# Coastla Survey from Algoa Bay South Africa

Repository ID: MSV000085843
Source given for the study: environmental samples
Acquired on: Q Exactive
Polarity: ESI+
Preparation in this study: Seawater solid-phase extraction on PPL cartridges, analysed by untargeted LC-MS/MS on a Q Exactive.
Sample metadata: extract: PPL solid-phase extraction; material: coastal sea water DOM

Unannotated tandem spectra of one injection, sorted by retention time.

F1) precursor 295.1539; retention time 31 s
mz: [277.143,231.138,271.955,230.928,217.122,161.096,259.133,119.086,189.128,249.148,157.101,295.152,203.107,133.101,175.112,189.091,171.117,235.132,107.086,145.101,221.116,231.102,105.070,159.117,175.075,121.101,147.117,147.081,95.086,151.076,161.133,93.070,248.937,271.858,213.127,277.180]
intensity: [1.00,0.94,0.84,0.83,0.83,0.56,0.55,0.54,0.53,0.52,0.51,0.51,0.51,0.50,0.49,0.48,0.44,0.44,0.43,0.41,0.39,0.39,0.38,0.38,0.38,0.37,0.36,0.36,0.35,0.35,0.34,0.34,0.33,0.33,0.32,0.32]

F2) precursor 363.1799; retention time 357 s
mz: [363.183,345.171,299.165,327.160,285.149,317.176,345.134,257.153,243.138,331.162,225.128,215.107,271.134,299.129,229.122,239.143,173.096,267.138,281.154,211.112,317.139,123.081,135.081,95.086,109.065,187.112,157.101,271.170,119.086,257.119,213.127,133.101,107.086,189.091,145.101,303.161]
intensity: [1.00,0.51,0.37,0.34,0.31,0.23,0.23,0.20,0.20,0.19,0.18,0.18,0.17,0.17,0.17,0.17,0.17,0.17,0.17,0.16,0.16,0.16,0.16,0.16,0.15,0.15,0.15,0.15,0.15,0.15,0.15,0.14,0.14,0.14,0.14,0.14]

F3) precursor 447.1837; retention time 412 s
mz: [447.184,389.178]
intensity: [1.00,0.19]

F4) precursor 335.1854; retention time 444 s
mz: [335.183,317.173,257.152,303.158,289.178,275.126,257.116,271.168,243.138,229.123,317.137,182.118,275.163,285.147,215.107,299.163,187.112,145.101,201.127,95.086,173.096,159.117,119.086,229.158,289.142,215.143,107.086,239.143,303.122,135.081,157.101,271.132,121.101,161.096,133.101,175.112]
intensity: [1.00,0.65,0.49,0.41,0.40,0.39,0.39,0.38,0.36,0.36,0.35,0.33,0.32,0.31,0.29,0.28,0.28,0.28,0.27,0.26,0.26,0.26,0.26,0.25,0.25,0.25,0.24,0.24,0.24,0.24,0.23,0.23,0.22,0.22,0.22,0.22]

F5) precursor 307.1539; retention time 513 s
mz: [307.152,229.123,247.133,289.179,201.127,187.112,275.128,229.158,215.107,135.081,173.096,289.144,159.117,145.101,261.185,275.164,121.065,205.122,257.154,261.149,215.143,247.169,233.117,107.086,149.096,219.138,161.096,119.086,95.086,133.101,173.132,121.101,257.117,81.070,147.081,177.091]
intensity: [1.00,0.75,0.73,0.71,0.57,0.54,0.52,0.48,0.46,0.46,0.46,0.44,0.43,0.41,0.41,0.41,0.41,0.41,0.40,0.39,0.39,0.38,0.38,0.37,0.37,0.37,0.36,0.36,0.35,0.34,0.33,0.33,0.33,0.32,0.31,0.30]

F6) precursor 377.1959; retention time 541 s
mz: [377.194,345.170,359.184,299.164,95.086,107.086,317.175,119.086,133.101,327.159,359.222,285.149,135.080,81.071,161.096,121.101,93.070,109.101,145.101,157.101,281.154,105.070,331.190,109.065,149.096,271.169,257.154,159.117,243.138,173.096,175.112,225.128,253.159,123.081,147.117,341.211]
intensity: [1.00,0.30,0.29,0.28,0.25,0.24,0.23,0.23,0.21,0.21,0.21,0.20,0.20,0.19,0.19,0.19,0.19,0.18,0.18,0.18,0.18,0.18,0.18,0.18,0.17,0.17,0.16,0.16,0.16,0.16,0.16,0.16,0.15,0.15,0.15,0.15]

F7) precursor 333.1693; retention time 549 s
mz: [333.168,315.196,301.143,273.149,255.138,315.159,287.201,213.127,107.086,241.122,95.086,297.185,255.174,301.180,273.184,227.143,269.190,119.086,185.132,157.101,121.101,287.164,171.117,145.101,259.133,283.133,149.096,109.102,199.112,135.081,159.117,93.070,81.070,133.101,185.096,187.112]
intensity: [1.00,0.36,0.26,0.26,0.24,0.23,0.23,0.20,0.19,0.18,0.18,0.16,0.16,0.15,0.15,0.15,0.15,0.15,0.14,0.14,0.14,0.14,0.14,0.13,0.13,0.13,0.13,0.13,0.13,0.13,0.12,0.12,0.12,0.12,0.12,0.11]

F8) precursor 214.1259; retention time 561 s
mz: [102.001,214.126]
intensity: [1.00,0.47]

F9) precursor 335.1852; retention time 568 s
mz: [335.182,303.159,275.165,243.139,257.154,95.086,317.212,317.175,107.086,133.101,285.149,201.127,215.143,119.086,81.070,109.102,159.117,121.101,93.070,229.123,197.132,145.101,229.158,149.096,157.101,299.201,271.133,225.128,109.065,173.133,289.180,187.112,161.096,123.081,105.070,173.096]
intensity: [1.00,0.61,0.56,0.52,0.48,0.42,0.41,0.39,0.37,0.37,0.36,0.35,0.34,0.34,0.33,0.33,0.32,0.32,0.30,0.29,0.29,0.29,0.29,0.29,0.28,0.28,0.27,0.27,0.27,0.27,0.26,0.26,0.26,0.26,0.26,0.26]

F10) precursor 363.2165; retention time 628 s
mz: [363.213,95.086,81.070,121.101,117.055,109.102,107.086,119.086,167.070,133.101,93.070,147.117,271.170,313.217,285.185,145.101,105.070,331.189,123.117,149.096,159.117,135.117,331.228,123.081,345.243,303.196,313.180,129.018,157.101,227.090,195.065,135.080,345.206,173.096,149.133,225.164]
intensity: [1.00,0.89,0.83,0.72,0.71,0.69,0.69,0.67,0.61,0.59,0.54,0.52,0.51,0.50,0.49,0.48,0.46,0.46,0.45,0.44,0.44,0.43,0.42,0.39,0.38,0.37,0.37,0.37,0.37,0.36,0.34,0.34,0.33,0.33,0.33,0.33]

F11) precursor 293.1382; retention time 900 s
mz: [293.141,275.165,275.129,229.122,233.117,247.132,187.112,247.169,215.107,159.117,215.143,173.096,145.101,201.128,205.122,159.081,95.086,257.118,233.153,229.158,157.101,219.137,173.133,161.097,123.081,133.101,257.153,191.107,109.065,107.086,121.102,187.148,175.112,219.101,119.086,261.149]
intensity: [1.00,0.86,0.76,0.75,0.75,0.70,0.65,0.54,0.49,0.49,0.49,0.48,0.48,0.47,0.42,0.42,0.41,0.41,0.40,0.39,0.38,0.37,0.36,0.36,0.36,0.36,0.35,0.35,0.35,0.34,0.34,0.33,0.33,0.32,0.32,0.32]
